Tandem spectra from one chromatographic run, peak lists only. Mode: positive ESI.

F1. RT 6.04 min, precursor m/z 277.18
HIGH, 50-100%: [81.0704	93.0703	107.0858	137.0597]
MID, 10-50%: [55.0549	67.0548	69.0705	79.0547	81.0340	83.0860	91.0546	95.0495	95.0859	105.0701	109.1015	119.0857	121.1013	133.1012	135.1168	147.1168	149.1324	161.1325]

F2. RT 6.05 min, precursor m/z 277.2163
HIGH, 50-100%: [137.0596]
MID, 10-50%: [67.0548	69.0705	79.0547	81.0704	93.0703	95.0859	105.0701	107.0858	111.0443	121.1012	135.1168	277.2161]
LOW, 0-10%: [55.0549	83.0859	95.0495	109.0651	109.1014	119.0857	133.1013	147.1166	161.1323]

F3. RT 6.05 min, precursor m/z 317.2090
HIGH, 50-100%: [64.0643	317.2081]
MID, 10-50%: [60.0451]
LOW, 0-10%: [68.9122]

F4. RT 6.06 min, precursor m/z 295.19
HIGH, 50-100%: [67.0549	69.0705	79.0547	81.0340	81.0704	93.0703	95.0495	107.0858	151.1116]
MID, 10-50%: [55.0548	83.0496	83.0861	91.0547	95.0859	105.0702	109.1015	125.0961	133.1013	137.0598	147.1170	161.1327	277.2163]

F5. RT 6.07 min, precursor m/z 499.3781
HIGH, 50-100%: [95.0859	107.0858	109.1014	119.0856	121.1013	133.1013	135.1169	171.1166	189.1638	199.1482	201.1637	213.1638	421.3465]
MID, 10-50%: [147.1168	157.1010	159.1168	161.1324	173.1325	175.1482	187.1477	203.1793	499.3792]

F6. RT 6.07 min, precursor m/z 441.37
HIGH, 50-100%: [95.0859	107.0858	109.1014	119.0857	121.1013	133.1012	135.1168	147.1168	203.1794	233.1901]
MID, 10-50%: [81.0704	93.0702	105.0703	123.1169	149.1327	159.1171	161.1324	163.1485	175.1480	189.1641	215.1795	219.1745]

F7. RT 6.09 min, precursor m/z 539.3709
HIGH, 50-100%: [539.3707]
MID, 10-50%: [479.3493	480.3532]
LOW, 0-10%: [81.0705	83.0109	105.0700	131.0491	174.9150	245.0445	449.3386	450.3419]

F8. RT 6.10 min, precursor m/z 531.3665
HIGH, 50-100%: [331.2238	531.3654]
MID, 10-50%: [179.1037	194.1291	229.1198	279.1559	329.2085	347.2187	413.2664	467.3123	481.3266	499.3376]
LOW, 0-10%: [151.0729	165.0883	193.1205	249.1445	311.1980	332.2295	361.2353	415.2822	431.2776	513.3507]

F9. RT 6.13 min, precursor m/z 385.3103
HIGH, 50-100%: [81.0704	95.0859	107.0859	109.1014	119.0858	121.1013	133.1010	135.1169	147.1166	161.1326]
MID, 10-50%: [69.0706	83.0859	93.0703	105.0701	123.1171	145.1009	149.1323	159.1167	185.1321	187.1478	189.1636	201.1634]

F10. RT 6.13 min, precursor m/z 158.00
HIGH, 50-100%: [106.9922	115.9643	117.9597	125.0026]
MID, 10-50%: [74.9381	76.9335	78.9976	92.9485	97.0080	102.0917	133.9747]
LOW, 0-10%: [55.9351	94.9438	116.9617	128.9509	135.9451	135.9701]

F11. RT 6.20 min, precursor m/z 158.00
HIGH, 50-100%: [106.9923	115.9643	117.9597	125.0027]
MID, 10-50%: [74.9381	76.9335	78.9976	92.9485	97.0080	102.0917	133.9747]
LOW, 0-10%: [55.9351	94.9439	116.9607	128.9509	135.9702]

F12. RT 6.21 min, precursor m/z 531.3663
HIGH, 50-100%: [263.1617	331.2243	399.2871	531.3660]
MID, 10-50%: [400.2896	499.3374]
LOW, 0-10%: [125.0575	126.0656	193.1204	194.1281	211.1306	264.1655	279.1571	332.2273	333.1179	347.2203	351.1305	361.2335	413.2643	431.2753	513.3544]

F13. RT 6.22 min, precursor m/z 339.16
HIGH, 50-100%: [116.9721	173.0107	174.9899	189.0054]
MID, 10-50%: [63.9548	116.9845	131.0002	140.0004	143.0002	145.0157	155.0366	157.0157	158.9950	170.9950	177.0056	181.0519	185.0109	187.0262	191.0211	203.0211	275.1146	293.1258]

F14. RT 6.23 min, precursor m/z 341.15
HIGH, 50-100%: [118.9675	175.0060	176.9854	179.0009	191.0008]
MID, 10-50%: [113.9640	116.9719	118.9800	132.9957	141.9584	141.9957	144.9956	147.0110	159.9691	160.9905	172.9901	174.9899	187.0066	189.0054	205.0161	277.1102	295.1211]

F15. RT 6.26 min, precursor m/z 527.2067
HIGH, 50-100%: [131.0491]
MID, 10-50%: [241.0492	259.0597	277.0702	293.0806]
LOW, 0-10%: [63.9296	103.0544	132.0526	165.0179	183.0288	217.0498	231.0651	249.0761	260.0633	269.0803	278.0738	283.0595	291.0645	345.1118	363.1214	395.1276]

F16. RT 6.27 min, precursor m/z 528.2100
HIGH, 50-100%: [131.0492]
MID, 10-50%: [132.0525	259.0598	277.0703	291.0648	293.0807]
LOW, 0-10%: [103.0545	165.0180	183.0287	217.0495	231.0649	241.0494	249.0751	260.0631	269.0804	278.0736	283.0596	283.0958	294.0836	345.1122	363.1224	395.1276]

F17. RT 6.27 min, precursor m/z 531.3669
HIGH, 50-100%: [399.2866	531.3660]
MID, 10-50%: [263.1611	400.2878	499.3400]
LOW, 0-10%: [65.9605	65.9636	81.0702	95.0859	136.9223	151.9137	161.0573	191.1061	261.1820	271.1670	279.1579	310.3452	331.2233	341.3473	363.2129	513.3492]

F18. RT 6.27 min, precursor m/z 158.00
HIGH, 50-100%: [106.9922	115.9642	117.9596	125.0026]
MID, 10-50%: [74.9380	76.9335	78.9975	92.9484	97.0079	102.0916	133.9746]
LOW, 0-10%: [55.9351	94.9438	116.9606	128.9510	135.9700]

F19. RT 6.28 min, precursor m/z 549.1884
HIGH, 50-100%: [403.1149	549.1894]
MID, 10-50%: [299.0525	445.1240]
LOW, 0-10%: [89.0604	107.0855	245.9646	281.0409	293.1131	305.0756	395.1329]

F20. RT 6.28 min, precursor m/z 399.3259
HIGH, 50-100%: [95.0859	109.1014	121.1013	135.1168	191.1792]
MID, 10-50%: [81.0703	93.0702	107.0857	119.0856	123.1170	133.1012	147.1168	149.1324	161.1324	163.1481	175.1480	177.1270	189.1640	195.1374	203.1793	217.1949	296.2940]

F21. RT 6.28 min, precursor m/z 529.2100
HIGH, 50-100%: [131.0491]
MID, 10-50%: [132.0525	259.0598	260.0633	277.0705	278.0738]
LOW, 0-10%: [103.0546	165.0180	183.0282	217.0496	231.0645	232.0688	261.0656	269.0802	270.0836	279.0748	291.0648	292.0689	293.0804	294.0847	364.1260	396.1306]

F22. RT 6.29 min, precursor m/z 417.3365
HIGH, 50-100%: [95.0858	107.0856	109.1014	121.1013	135.1169	147.1166	159.1171	161.1319]
MID, 10-50%: [69.0705	81.0704	93.0704	119.0859	123.1169	133.1013	145.1012	149.1330	163.1478	177.1277	191.1794	203.1791	283.2634	297.2788]

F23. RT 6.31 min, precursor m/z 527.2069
HIGH, 50-100%: [131.0492]
MID, 10-50%: [241.0487	259.0599	277.0706	291.0646	293.0802]
LOW, 0-10%: [65.0893	103.0545	132.0525	165.0181	183.0289	217.0497	231.0647	249.0743	260.0627	269.0793	283.0602	283.0969	321.1116	345.1123	363.1220	395.1277]

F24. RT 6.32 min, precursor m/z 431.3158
HIGH, 50-100%: [95.0859	107.0858	109.1014	121.1012	133.1010	135.1168	147.1168	177.1273]
MID, 10-50%: [69.0705	81.0703	83.0859	93.0703	99.0443	119.0857	123.1171	149.1326	159.1167	161.1324	163.1116	167.1066	181.1221	195.1379]

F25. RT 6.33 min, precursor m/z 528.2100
HIGH, 50-100%: [131.0491]
MID, 10-50%: [132.0525	259.0598	277.0703	278.0737]
LOW, 0-10%: [103.0545	165.0180	183.0287	217.0495	231.0649	241.0493	249.0755	260.0628	269.0805	283.0593	291.0646	293.0803	294.0833	363.1224	395.1264]

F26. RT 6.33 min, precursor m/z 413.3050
HIGH, 50-100%: [95.0858	107.0857	121.1013	133.1011	147.1166	163.1115	175.1115	177.1273	193.1220	395.2942]
MID, 10-50%: [81.0703	93.0702	99.0443	109.1014	119.0856	135.1167	145.1010	149.1324	159.1166	161.1322	173.1326	377.2834]

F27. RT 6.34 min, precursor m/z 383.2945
HIGH, 50-100%: [95.0859	109.1014	121.1013	365.2835]
MID, 10-50%: [81.0704	99.0808	107.0858	119.0856	123.1169	133.1011	135.1167	145.1013	147.1170	157.1012	159.1168	161.1329	171.1166	173.1324	213.1633	227.1788	309.2213	383.2943]

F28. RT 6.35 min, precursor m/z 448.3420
HIGH, 50-100%: [95.0860	107.0857	109.1015	121.1014	133.1014	135.1168	147.1168	177.1274	181.1220	195.1377]
MID, 10-50%: [81.0704	93.0703	97.1015	99.0445	119.0860	123.1172	149.1326	159.1171	167.1068	175.1120	207.1385	395.2939]

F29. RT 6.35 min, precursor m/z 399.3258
HIGH, 50-100%: [95.0859	135.1169	191.1794]
MID, 10-50%: [69.0705	81.0704	93.0702	107.0859	109.1015	119.0857	121.1014	123.1170	133.1012	147.1168	149.1325	161.1323	163.1481	175.1482	177.1274	189.1635	195.1380	203.1793	217.1947]

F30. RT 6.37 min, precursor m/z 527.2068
HIGH, 50-100%: [131.0491]
MID, 10-50%: [64.0071	259.0599	277.0703	291.0638	293.0804]
LOW, 0-10%: [103.0546	132.0526	165.0185	183.0287	217.0499	231.0650	241.0489	260.0635	269.0806	278.0741	283.0591	283.0951	345.1101	363.1220	395.1265]

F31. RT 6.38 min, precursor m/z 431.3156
HIGH, 50-100%: [63.9261	95.0859	107.0858	109.1014	121.1012	135.1169	177.1270	311.2936]
MID, 10-50%: [81.0705	93.0703	99.0444	105.0701	119.0858	123.1171	133.1012	147.1168	149.0960	159.1170	167.1068	181.1217	195.1380	207.1378]

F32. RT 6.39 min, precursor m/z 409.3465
HIGH, 50-100%: [95.0859	107.0858	121.1013	149.1324	177.1637	203.1793	205.1586]
MID, 10-50%: [81.0704	93.0704	105.0701	109.1015	119.0857	123.1169	133.1012	135.1168	145.1011	147.1168	161.1324	163.1481	175.1481	187.1481	189.1636]

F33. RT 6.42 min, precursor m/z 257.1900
HIGH, 50-100%: [121.1013]
MID, 10-50%: [93.0703	95.0860	107.0860	109.1014	119.0857	135.0805	143.0855	145.1013	157.1012	173.1326	199.1481	213.1637	239.1787	257.1899]
LOW, 0-10%: [105.0702	159.1169	169.1012	171.1165	197.1324	215.1790	233.9004]

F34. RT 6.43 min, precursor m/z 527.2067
HIGH, 50-100%: [131.0492	259.0600]
MID, 10-50%: [165.0182	231.0654	241.0495	269.0808	277.0705	283.0601	363.1224]
LOW, 0-10%: [63.9306	103.0545	132.0526	217.0499	249.0758	291.0639	293.0821	319.0958	321.1105	335.1287	345.1132	381.1334	395.1285]

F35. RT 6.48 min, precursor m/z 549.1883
HIGH, 50-100%: [403.1149]
MID, 10-50%: [64.0081	64.0117	299.0521	404.1176	417.1102	549.1895]
LOW, 0-10%: [81.0704	293.1153	395.1297	435.1220	445.1248]

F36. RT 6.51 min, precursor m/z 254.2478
HIGH, 50-100%: [57.0706	69.0705	83.0860	97.1015]
MID, 10-50%: [55.0550	71.0861	81.0704	93.0703	95.0859	97.0651	100.0760	107.0858	109.1015	111.0807	111.1171	114.0916	121.1013	135.1168	149.1324	163.1481	219.2107	254.2475]

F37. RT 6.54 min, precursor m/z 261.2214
HIGH, 50-100%: [67.0549	79.0548	81.0704	93.0703	95.0859	107.0858	121.1014	135.1168	149.1324	163.1481	243.2107	261.2211]
MID, 10-50%: [69.0705	105.0702	109.1015	119.0856	131.0856	133.1011	145.1012	147.1167	161.1324	187.1479]

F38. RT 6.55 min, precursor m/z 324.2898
HIGH, 50-100%: [62.0607]
MID, 10-50%: [57.0705	58.0657	67.0547	69.0706	71.0861	81.0704	83.0860	85.1017	95.0859	109.1014]
LOW, 0-10%: [55.0548	93.0701	97.1016	107.0856	111.1169	121.1009	123.1167	133.1013	306.2774]

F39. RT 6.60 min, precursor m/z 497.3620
HIGH, 50-100%: [95.0859	107.0858	109.1015	119.0856	121.1013	133.1012	157.1012	159.1167	171.1169	199.1482	201.1637	213.1638	419.3306	497.3632]
MID, 10-50%: [63.8950	135.1170	145.1010	161.1325	173.1324	175.1479	185.1324	187.1480]

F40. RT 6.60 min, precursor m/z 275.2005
HIGH, 50-100%: [105.0702	119.0857	133.1012	147.1167	275.2003]
MID, 10-50%: [67.0549	69.0704	79.0547	81.0704	91.0546	93.0703	95.0859	107.0858	109.1014	121.1013	131.0855	145.1012	149.0961	159.1169	161.1322	163.1116	257.1903]

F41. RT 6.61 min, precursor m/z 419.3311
HIGH, 50-100%: [95.0859	107.0859	157.1011	171.1167	199.1481	201.1638	213.1637	419.3298]
MID, 10-50%: [81.0704	109.1015	119.0857	121.1013	133.1013	135.1170	143.0856	145.1010	147.1166	159.1169	161.1325	173.1323	175.1480	185.1325]

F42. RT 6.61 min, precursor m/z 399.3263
HIGH, 50-100%: [95.0860	109.1015	121.1014	135.1169]
MID, 10-50%: [69.0704	81.0704	93.0703	105.0703	107.0859	119.0857	123.1170	133.1012	147.1168	149.1325	161.1325	163.1481	175.1480	177.1275	191.1436	191.1794	195.1378	311.2944]

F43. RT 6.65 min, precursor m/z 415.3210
HIGH, 50-100%: [81.0704	95.0859	107.0858	109.1015	121.1013	133.1013	135.1168	147.1168	149.1325	159.1168	173.1325	177.1273	191.1431]
MID, 10-50%: [93.0702	105.0701	119.0857	145.1012	161.1327	163.1117	163.1479	189.1636	205.1587]

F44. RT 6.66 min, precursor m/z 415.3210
HIGH, 50-100%: [95.0859	107.0858	109.1014	121.1014	133.1012	135.1169	147.1168	149.1325	159.1168	173.1324	177.1274	191.1429]
MID, 10-50%: [81.0704	93.0703	119.0857	135.0806	145.1012	161.1324	163.1118	163.1481	195.1379	205.1587]

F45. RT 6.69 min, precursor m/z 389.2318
HIGH, 50-100%: [181.0491]
MID, 10-50%: [81.0703	235.0960]
LOW, 0-10%: [69.0705	95.0856	139.0388	163.0385	182.0525]

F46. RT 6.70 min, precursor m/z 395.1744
HIGH, 50-100%: [98.0966	311.1165]
MID, 10-50%: [182.1536]
LOW, 0-10%: [57.0705	63.9613	69.0703	81.0702	95.0857	99.0999	145.1009	159.1165	312.1194]

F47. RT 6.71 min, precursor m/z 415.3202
HIGH, 50-100%: [64.0849	81.0704	95.0859	107.0858	109.1014	119.0855	121.1012	135.1167	147.1168	149.1323	159.1167	173.1325	191.1429]
MID, 10-50%: [89.0604	93.0705	133.1012	145.1014	161.1324	177.1276	187.1484	189.1644	195.1387]

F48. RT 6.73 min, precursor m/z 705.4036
HIGH, 50-100%: [543.3505	705.4030]
LOW, 0-10%: [347.0952	544.3538]

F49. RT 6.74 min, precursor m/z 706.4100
HIGH, 50-100%: [543.3502	544.3536	706.4056]
LOW, 0-10%: [64.0694	347.0938	545.3557]

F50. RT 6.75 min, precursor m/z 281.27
HIGH, 50-100%: [67.0548	69.0705	81.0704	83.0860	95.0859	97.1015	109.1014]
MID, 10-50%: [55.0549	57.0706	71.0861	93.0702	100.0760	107.0857	114.0915	119.0857	121.1013	123.1169	133.1012	135.1168	147.1167	245.2261	263.2367]

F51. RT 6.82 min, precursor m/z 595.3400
HIGH, 50-100%: [511.2712	529.2819]
MID, 10-50%: [480.2175	495.2401	496.2468	512.2739	530.2887	531.2980]
LOW, 0-10%: [114.0914	494.2332	497.2546	513.2853	532.2990]

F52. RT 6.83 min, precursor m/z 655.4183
HIGH, 50-100%: [183.0629	495.3449]
MID, 10-50%: [496.3475	655.4221]
LOW, 0-10%: [95.0859	311.2952]

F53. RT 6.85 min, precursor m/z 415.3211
HIGH, 50-100%: [81.0704	95.0859	107.0859	109.1015	119.0856	121.1014	133.1014	135.1169	147.1167	149.1324	159.1169	161.1326	163.1480	173.1328	177.1273	201.1640]
MID, 10-50%: [64.0752	93.0703	175.1482	189.1638	191.1430	195.1380]

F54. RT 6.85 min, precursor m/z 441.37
HIGH, 50-100%: [81.0704	95.0860	107.0859	109.1015	121.1014	135.1169]
MID, 10-50%: [69.0705	83.0862	93.0703	119.0858	123.1171	125.0965	133.1014	137.1326	147.1171	149.1326	159.1169	161.1327	163.1481	173.1322	175.1484	189.1641]

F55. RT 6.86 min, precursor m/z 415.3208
HIGH, 50-100%: [81.0704	95.0860	107.0858	109.1017	119.0858	121.1012	135.1169	149.1324	159.1170	161.1324	163.1479	173.1325	177.1276]
MID, 10-50%: [93.0703	133.1013	145.1012	147.1167	175.1483	189.1640	191.1430	195.1380	201.1637]

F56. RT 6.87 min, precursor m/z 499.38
HIGH, 50-100%: [499.3764]
MID, 10-50%: [95.0859]
LOW, 0-10%: [67.0547	69.0704	81.0703	93.0703	107.0860	109.1014	119.0858	121.1014	123.1170	133.1016	135.1168	145.1013	149.1327	175.1490	189.1643	209.1155	231.1746	278.1866	285.2212	347.2565]

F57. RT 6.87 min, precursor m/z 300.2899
HIGH, 50-100%: [62.0607]
MID, 10-50%: [57.0706	71.0861	283.2623]
LOW, 0-10%: [69.0705	81.0704	83.0862	85.1017	95.0859	282.2789]

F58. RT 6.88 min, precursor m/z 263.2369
HIGH, 50-100%: [67.0549	81.0704	95.0860	109.1015]
MID, 10-50%: [55.0549	57.0706	69.0705	79.0548	83.0861	93.0703	97.1016	107.0858	119.0856	121.1013	123.1171	133.1012	135.1171	137.1327	147.1169	161.1325	245.2262	263.2366]

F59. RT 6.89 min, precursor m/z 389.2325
HIGH, 50-100%: [179.0340]
MID, 10-50%: [81.0704	197.0446]
LOW, 0-10%: [95.0860	180.0376]

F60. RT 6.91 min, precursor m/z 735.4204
HIGH, 50-100%: [457.2315]
MID, 10-50%: [441.2361	735.4190]
LOW, 0-10%: [181.0715	237.0851	253.0799	370.1991	458.2350	499.2425	513.2564	514.2659	678.3531	679.3571]

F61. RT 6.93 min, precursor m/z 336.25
HIGH, 50-100%: [157.0158	174.9900	176.9853	189.0055	191.0006]
MID, 10-50%: [131.0002	140.9842	142.9999	159.0112	165.0210	169.0157	170.9949	171.0111	172.9899	185.0107	187.0060	190.0085	203.0209	205.0160	225.0418	226.0451	227.0369]

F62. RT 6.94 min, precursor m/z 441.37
HIGH, 50-100%: [81.0705	95.0860	107.0859	109.1015	121.1014	123.1170	135.1169]
MID, 10-50%: [69.0705	83.0861	93.0703	119.0858	125.0963	133.1012	137.1325	145.1013	147.1168	149.1325	159.1170	161.1324	187.1480	189.1638	203.1797]

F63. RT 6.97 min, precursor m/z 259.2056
HIGH, 50-100%: [175.1481	259.2056]
MID, 10-50%: [69.0705	71.0497	81.0704	85.0653	95.0859	107.0859	109.1015	119.0857	121.1014	123.1170	133.1012	145.1012	147.1170	159.1169	161.1325	171.1168	175.1120	185.1324	201.1637	241.1948]

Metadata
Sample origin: Euphorbiaceae
Instrument: Q-Exactive Plus
Preparation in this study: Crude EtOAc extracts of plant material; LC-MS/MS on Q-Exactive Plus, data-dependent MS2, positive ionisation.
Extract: ethyl acetate
Material: plant crude extract
Setting: New Caledonia
Method: Q-Exactive Plus, ddMS2, positive mode
Dataset: New Caledonian Euphorbiaceae part2
Repository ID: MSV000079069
